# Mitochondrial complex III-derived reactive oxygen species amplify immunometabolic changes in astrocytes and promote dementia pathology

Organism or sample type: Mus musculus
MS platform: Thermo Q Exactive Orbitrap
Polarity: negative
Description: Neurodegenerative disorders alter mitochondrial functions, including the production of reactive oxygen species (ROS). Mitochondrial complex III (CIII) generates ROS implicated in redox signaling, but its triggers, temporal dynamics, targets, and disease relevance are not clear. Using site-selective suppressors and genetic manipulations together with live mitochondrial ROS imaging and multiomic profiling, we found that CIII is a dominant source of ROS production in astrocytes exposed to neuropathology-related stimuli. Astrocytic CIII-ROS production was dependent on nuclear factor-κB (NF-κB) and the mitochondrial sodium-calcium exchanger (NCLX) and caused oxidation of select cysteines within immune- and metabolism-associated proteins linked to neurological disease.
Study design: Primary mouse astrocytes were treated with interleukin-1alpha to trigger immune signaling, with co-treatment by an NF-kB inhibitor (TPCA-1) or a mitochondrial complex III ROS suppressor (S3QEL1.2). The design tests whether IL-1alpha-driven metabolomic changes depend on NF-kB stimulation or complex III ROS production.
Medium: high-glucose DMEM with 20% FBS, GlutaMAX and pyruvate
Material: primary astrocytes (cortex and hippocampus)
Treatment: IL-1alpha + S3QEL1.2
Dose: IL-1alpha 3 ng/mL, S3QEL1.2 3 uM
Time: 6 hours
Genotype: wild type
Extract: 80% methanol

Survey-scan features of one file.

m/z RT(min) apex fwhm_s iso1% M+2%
166.975 10.56 3.0e5 13 - -
203.933 10.56 2.7e5 7 - -
412.072 10.56 2.6e5 9 - -
273.000 10.56 2.3e5 12 - -
218.941 10.56 1.6e5 11 - -
142.038 10.56 1.4e5 12 - -
315.904 10.56 1.2e5 7 - -
381.000 10.56 7.5e4 15 - -
388.024 10.56 7.3e4 6 - -
499.655 10.56 4.8e4 15 - -
251.945 10.58 3.5e5 27 - -
132.868 10.58 2.8e5 22 - -
170.045 10.58 2.3e5 11 - -
242.979 10.58 1.9e5 8 - -
292.058 10.58 1.8e5 7 - -
328.484 10.58 1.7e5 18 - -
145.101 10.58 1.5e5 11 - -
416.178 10.58 1.5e5 9 - -
72.993 10.58 1.3e5 15 - -
350.016 10.58 1.2e5 5 - -
838.668 10.58 6.4e4 12 - -
203.020 10.60 3.8e5 16 - -
225.915 10.60 2.9e5 11 - -
145.019 10.60 2.9e5 8 - -
164.012 10.60 2.1e5 15 - -
205.931 10.60 1.9e5 8 - -
176.981 10.60 1.5e5 61 - -
259.920 10.60 1.4e5 19 - -
205.017 10.60 1.4e5 12 - -
328.962 10.60 1.3e5 9 - -
220.938 10.60 1.0e5 11 - -
277.931 10.60 9.7e4 16 - -
239.986 10.60 9.6e4 13 - -
235.986 10.60 9.2e4 5 - -
197.958 10.61 4.3e5 33 - -
183.963 10.61 4.3e5 27 - -
316.115 10.61 2.6e5 20 - -
258.975 10.61 1.4e5 14 - -
380.905 10.61 1.2e5 16 - -
235.931 10.61 1.1e5 24 - -
154.947 10.61 9.8e4 20 - -
182.825 10.61 7.5e4 6 - -
233.988 10.61 7.1e4 6 - -
199.970 10.61 3.9e4 11 - -
227.913 10.63 2.6e5 9 - -
136.877 10.63 2.2e5 13 - -
183.006 10.63 8.1e4 28 - -
138.875 10.65 2.3e5 13 - -
257.925 10.65 1.6e5 21 - -
200.951 10.65 1.3e5 24 - -
434.893 10.65 8.7e4 15 - -
260.918 10.65 7.6e4 13 - -
117.056 10.65 6.8e4 14 - -
140.873 10.65 6.8e4 7 - -
179.011 10.65 5.5e4 7 - -
302.928 10.65 4.6e4 7 - -
288.877 10.67 1.9e5 29 - -
166.009 10.67 6.2e4 16 - -
694.665 10.67 6.1e4 8 - -
292.946 10.67 5.0e4 8 - -
346.891 10.69 3.0e5 18 - -
286.880 10.69 2.7e5 18 - -
348.888 10.69 1.3e5 20 - -
178.978 10.69 7.8e4 34 - -
256.935 10.69 4.6e4 9 - -
299.985 10.69 3.5e4 7 - -
145.108 10.71 2.2e5 8 - -
155.911 10.71 8.1e4 11 - -
355.919 10.71 6.8e4 9 - -
356.132 10.71 6.4e4 9 - -
157.908 10.71 5.8e4 11 - -
270.909 10.71 4.0e4 8 - -
150.034 10.73 1.4e5 15 - -
838.004 10.73 5.2e4 9 - -
196.073 10.73 4.6e4 7 - -
200.943 10.73 3.6e4 8 - -
356.915 10.75 1.1e5 16 - -
334.912 10.75 7.1e4 15 - -
264.109 10.77 3.9e5 12 - -
662.101 10.77 2.5e5 15 27 -
275.935 10.77 1.2e5 19 - -
255.938 10.77 6.0e4 18 - -
278.937 10.77 5.9e4 8 - -
756.022 10.77 5.7e4 7 - -
128.039 10.77 5.2e4 11 - -
277.069 10.77 5.0e4 11 - -
77.567 10.77 4.4e4 5 - -
96.922 10.79 4.0e5 20 - -
78.959 10.79 3.1e5 25 - -
143.046 10.79 2.3e5 13 - -
232.924 10.79 2.0e5 32 - -
190.892 10.79 2.0e5 19 - -
236.928 10.79 1.9e5 24 - -
300.085 10.79 1.6e5 13 - -
166.835 10.79 1.6e5 35 - -
166.029 10.79 1.3e5 12 - -
233.934 10.79 1.1e5 24 - -
169.098 10.79 9.4e4 22 - -
248.054 10.79 8.4e4 20 - -
470.188 10.79 5.4e4 8 - -
307.023 10.79 5.0e4 6 - -
164.839 10.81 4.2e5 27 - -
162.842 10.81 4.0e5 35 - -
174.964 10.81 3.7e5 29 - -
318.022 10.81 2.4e5 11 - -
140.913 10.81 2.3e5 12 - -
298.028 10.81 2.1e5 9 - -
192.889 10.81 2.0e5 13 - -
720.060 10.81 1.8e5 13 - -
156.912 10.81 1.5e5 15 - -
176.944 10.81 9.9e4 14 - -
221.047 10.81 8.7e4 8 - -
154.020 10.81 8.5e4 9 - -
168.832 10.81 8.2e4 18 - -
226.096 10.81 8.0e4 12 - -
302.082 10.81 7.6e4 8 - -
350.114 10.81 7.3e4 11 - -
317.026 10.81 7.1e4 5 - -
722.057 10.81 7.1e4 9 - -
137.940 10.81 5.7e4 14 - -
378.099 10.81 4.1e4 11 - -
321.130 10.83 3.3e5 12 - -
348.087 10.83 2.9e5 11 - -
313.908 10.83 2.9e5 28 - -
307.971 10.83 2.8e5 8 - -
152.023 10.83 2.7e5 8 - -
311.912 10.83 2.6e5 25 - -
246.057 10.83 2.1e5 25 - -
309.969 10.83 1.8e5 9 - -
175.946 10.83 1.7e5 12 - -
110.001 10.83 1.7e5 8 - -
206.049 10.83 1.3e5 11 - -
347.103 10.83 1.0e5 13 - -
110.899 10.83 9.9e4 25 - -
167.947 10.83 9.2e4 6 - -
316.026 10.83 9.2e4 9 - -
96.966 10.83 9.2e4 8 - -
202.120 10.83 9.1e4 9 - -
211.001 10.83 8.8e4 17 - -
188.076 10.83 7.2e4 9 - -
169.944 10.83 6.0e4 6 - -
218.103 10.83 5.5e4 20 - -
135.895 10.85 2.5e5 24 - -
311.038 10.85 2.4e5 11 - -
234.913 10.85 1.3e5 15 - -
142.910 10.85 1.3e5 13 - -
411.088 10.85 1.1e5 7 - -
157.037 10.85 1.0e5 22 - -
158.082 10.85 9.2e4 72 - -
201.077 10.85 7.0e4 15 - -
124.051 10.85 6.3e4 8 - -
173.957 10.85 6.2e4 15 - -
263.017 10.85 6.0e4 8 - -
129.019 10.87 2.9e5 97 - -
95.976 10.87 2.6e5 40 - -
285.986 10.87 2.5e5 8 - -
386.039 10.87 2.0e5 9 - -
208.009 10.87 1.8e5 9 - -
269.014 10.87 1.8e5 9 - -
190.039 10.87 1.7e5 17 - -
361.045 10.87 1.6e5 13 - -
127.076 10.87 1.5e5 11 - -
395.999 10.87 1.4e5 8 - -
213.017 10.87 1.4e5 18 - -
188.093 10.87 1.3e5 18 - -
339.063 10.87 1.3e5 9 - -
155.059 10.87 1.2e5 21 - -
387.040 10.87 1.1e5 9 - -
215.046 10.87 1.0e5 9 - -
571.229 10.87 9.1e4 9 - -
877.155 10.87 8.3e4 7 - -
154.881 10.87 7.9e4 15 - -
263.125 10.87 7.2e4 7 - -
169.834 10.87 7.2e4 19 - -
320.092 10.87 6.2e4 17 - -
215.015 10.87 4.7e4 20 - -
378.088 10.89 3.7e5 15 - -
376.101 10.89 3.6e5 12 - -
171.066 10.89 3.5e5 13 - -
245.053 10.89 3.0e5 12 - -
237.124 10.89 2.9e5 19 - -
100.946 10.89 2.9e5 21 - -
391.076 10.89 2.6e5 9 - -
300.039 10.89 2.6e5 19 - -
152.872 10.89 2.5e5 24 - -
440.155 10.89 2.5e5 9 - -
218.049 10.89 2.5e5 11 - -
231.027 10.89 2.1e5 14 - -
339.086 10.89 2.0e5 11 - -
108.902 10.89 1.6e5 21 - -
336.898 10.89 1.6e5 21 - -
219.045 10.89 1.5e5 22 - -
162.023 10.89 1.5e5 13 - -
180.088 10.89 1.4e5 9 - -
287.981 10.89 1.4e5 11 - -
303.997 10.89 1.3e5 7 - -
362.102 10.89 1.1e5 11 - -
286.070 10.89 1.0e5 9 - -
184.985 10.89 9.9e4 19 - -
147.041 10.89 9.5e4 7 - -
857.346 10.89 9.3e4 13 128 -
393.073 10.89 8.0e4 7 - -
389.038 10.89 7.9e4 7 - -
233.024 10.89 7.8e4 15 - -
407.124 10.89 7.4e4 11 - -
137.892 10.89 6.6e4 25 - -
222.070 10.89 5.9e4 36 - -
332.059 10.91 3.8e5 17 - -
212.928 10.91 3.7e5 12 - -
288.909 10.91 2.6e5 13 - -
102.020 10.91 2.5e5 57 - -
199.954 10.91 2.1e5 36 - -
152.884 10.91 1.9e5 14 - -
556.164 10.91 1.6e5 9 - -
334.055 10.91 1.6e5 14 - -
333.059 10.91 1.6e5 14 - -
522.170 10.91 1.6e5 9 - -
509.044 10.91 1.5e5 9 - -
366.026 10.91 1.2e5 11 - -
389.921 10.91 1.2e5 9 - -
273.101 10.91 1.2e5 18 - -
120.012 10.91 1.1e5 13 - -
173.082 10.91 1.0e5 13 - -
287.911 10.91 8.2e4 13 - -
242.103 10.91 8.1e4 12 - -
329.075 10.91 7.8e4 7 - -
396.114 10.91 6.4e4 11 - -
151.026 10.91 6.1e4 26 - -
329.966 10.93 3.6e5 9 - -
331.963 10.93 2.3e5 9 - -
150.886 10.93 1.8e5 13 - -
114.056 10.93 1.5e5 64 - -
172.830 10.93 1.4e5 15 - -
194.906 10.93 1.4e5 12 - -
387.924 10.93 1.1e5 7 - -
212.936 10.93 9.2e4 11 - -
256.919 10.93 8.9e4 6 - -
199.979 10.93 8.7e4 11 - -
425.070 10.93 8.6e4 12 - -
219.952 10.93 7.9e4 7 - -
138.031 10.93 7.6e4 30 - -
388.013 10.93 6.4e4 6 - -
215.092 10.93 5.7e4 13 - -
104.041 10.95 3.3e5 9 - -
379.100 10.95 2.6e5 12 - -
231.098 10.95 2.5e5 15 - -
250.093 10.95 2.5e5 17 - -
137.987 10.95 2.0e5 20 - -
182.012 10.95 1.8e5 11 - -
293.099 10.95 1.7e5 9 - -
168.836 10.95 1.6e5 18 - -
164.002 10.95 1.5e5 9 - -
150.023 10.95 1.1e5 9 - -
139.015 10.95 1.1e5 56 - -
381.098 10.95 1.1e5 12 - -
278.000 10.95 9.5e4 10 - -
210.842 10.95 7.3e4 5 - -
100.040 10.95 7.2e4 15 - -
202.012 10.95 6.6e4 7 - -
145.991 10.95 6.3e4 6 - -
469.083 10.95 4.5e4 6 - -
163.991 10.97 2.5e5 8 - -
360.087 10.97 2.3e5 13 - -
162.077 10.97 1.9e5 12 - -
389.144 10.97 1.3e5 8 - -
267.024 10.97 1.1e5 8 - -
170.997 10.97 9.0e4 21 - -
274.051 10.97 9.0e4 11 - -
135.971 10.97 7.8e4 31 - -
267.072 10.97 5.7e4 7 - -
309.109 10.97 5.7e4 12 - -
195.089 10.97 5.5e4 8 - -
170.833 10.99 2.2e5 17 - -
397.114 10.99 2.1e5 8 - -
104.064 10.99 1.7e5 11 - -
346.056 10.99 1.5e5 17 - -
154.869 10.99 1.4e5 33 - -
192.033 10.99 1.2e5 20 - -
126.031 10.99 1.2e5 88 - -
156.066 10.99 9.9e4 31 - -
455.073 10.99 9.2e4 6 - -
189.077 10.99 8.6e4 28 - -
299.037 10.99 8.0e4 9 - -
231.079 10.99 6.8e4 6 - -
272.054 11.01 3.3e5 11 - -
292.084 11.01 1.4e5 13 - -
175.086 11.01 1.1e5 12 - -
203.093 11.01 1.0e5 13 - -
155.046 11.01 9.9e4 87 - -
157.062 11.01 7.6e4 13 - -
277.991 11.01 7.1e4 8 - -
232.083 11.01 4.9e4 7 - -
303.083 11.03 3.9e5 14 13 -
132.954 11.03 3.6e5 18 - -
284.098 11.03 2.9e5 12 - -
267.091 11.03 1.3e5 17 - -
154.928 11.03 1.1e5 10 - -
275.994 11.03 8.9e4 11 - -
196.061 11.03 6.1e4 12 - -
333.952 11.03 4.8e4 5 - -
171.139 11.03 4.1e4 21 - -
115.051 11.03 3.8e4 25 - -
239.115 11.05 1.2e5 11 - -
213.099 11.05 8.7e4 10 - -
423.030 11.05 7.2e4 12 - -
517.018 11.05 5.9e4 10 - -
393.131 11.05 5.2e4 5 - -
316.012 11.05 3.5e4 12 - -
459.060 11.07 2.0e5 11 - -
461.057 11.07 1.4e5 11 - -
204.033 11.07 7.6e4 12 - -
149.024 11.07 4.6e4 24 - -
230.067 11.07 4.3e4 10 - -
136.863 11.07 4.2e4 10 - -
128.039 11.07 3.9e4 14 - -
155.866 11.07 3.9e4 7 - -
82.041 11.07 3.7e4 8 - -
256.009 11.07 3.2e4 7 - -
345.141 11.09 2.6e5 12 20 -
287.101 11.09 1.4e5 11 - -
103.040 11.09 1.1e5 115 - -
88.988 11.09 1.0e5 30 - -
644.123 11.09 8.6e4 10 - -
254.012 11.09 7.7e4 8 - -
97.041 11.09 4.5e4 27 - -
153.868 11.09 4.3e4 10 - -
80.975 11.09 3.1e4 11 - -
299.099 11.11 2.0e5 14 - -
280.036 11.11 1.7e5 14 - -
437.078 11.11 1.5e5 11 - -
620.144 11.11 1.5e5 10 - -
439.075 11.11 1.2e5 8 - -
622.141 11.11 1.1e5 8 - -
642.126 11.11 1.1e5 10 - -
803.209 11.11 5.9e4 6 - -
135.045 11.13 3.0e5 27 - -
125.024 11.13 2.7e5 46 - -
584.167 11.13 2.5e5 10 21 35
242.090 11.13 1.1e5 10 - -
805.207 11.13 5.6e4 6 - -
78.959 11.15 3.5e5 8 - -
122.985 11.15 2.3e5 13 - -
87.020 11.15 1.2e5 79 - -
356.103 11.15 8.1e4 21 - -
891.250 11.15 8.1e4 8 - -
169.040 11.15 7.6e4 11 - -
94.972 11.15 7.0e4 78 - -
216.099 11.15 6.4e4 14 - -
767.233 11.15 5.9e4 7 - -
243.077 11.15 5.8e4 8 - -
182.059 11.15 5.6e4 10 - -
171.077 11.15 3.6e4 12 - -
197.808 11.15 3.3e4 8 - -
709.187 11.15 3.1e4 7 - -
228.064 11.17 2.1e5 13 - -
425.146 11.17 1.6e5 9 - -
672.208 11.17 9.4e4 9 - -
710.182 11.17 6.4e4 9 - -
244.059 11.17 5.5e4 11 - -
855.272 11.17 5.1e4 8 - -
391.020 11.17 4.8e4 27 - -
177.034 11.17 4.5e4 7 - -
199.072 11.17 4.3e4 7 - -
350.049 11.17 4.3e4 13 - -
337.094 11.17 3.8e4 6 - -
180.066 11.17 3.6e4 8 - -
179.035 11.17 3.3e4 12 - -
286.104 11.19 3.0e5 15 11 -
243.098 11.19 1.7e5 13 - -
116.972 11.19 1.7e5 40 - -
187.061 11.19 7.5e4 25 - -
127.004 11.19 6.2e4 6 - -
334.126 11.19 5.5e4 11 - -
321.087 11.19 5.1e4 31 - -
256.236 11.19 4.4e4 46 - -
161.035 11.19 3.5e4 25 - -
157.025 11.19 3.4e4 23 - -
154.027 11.21 3.8e5 13 - -
159.066 11.21 2.1e5 33 - -
175.061 11.21 1.9e5 14 - -
708.185 11.21 1.3e5 9 - -
306.105 11.21 1.2e5 17 - -
547.102 11.21 1.0e5 13 - -
306.110 11.21 8.4e4 8 - -
185.082 11.21 6.7e4 30 - -
730.166 11.21 5.7e4 9 - -
525.118 11.21 5.0e4 11 - -
354.053 11.21 4.6e4 8 - -
140.994 11.21 4.1e4 50 - -
155.071 11.21 3.6e4 11 - -
770.184 11.21 3.3e4 6 - -
228.099 11.21 3.2e4 8 - -
139.017 11.21 3.1e4 8 - -
117.075 11.21 3.1e4 8 - -
122.033 11.21 2.9e4 23 - -
143.071 11.23 1.2e5 85 - -
979.291 11.23 8.2e4 12 - -
587.119 11.23 7.3e4 9 - -
426.162 11.23 7.0e4 12 - -
171.103 11.23 6.6e4 19 - -
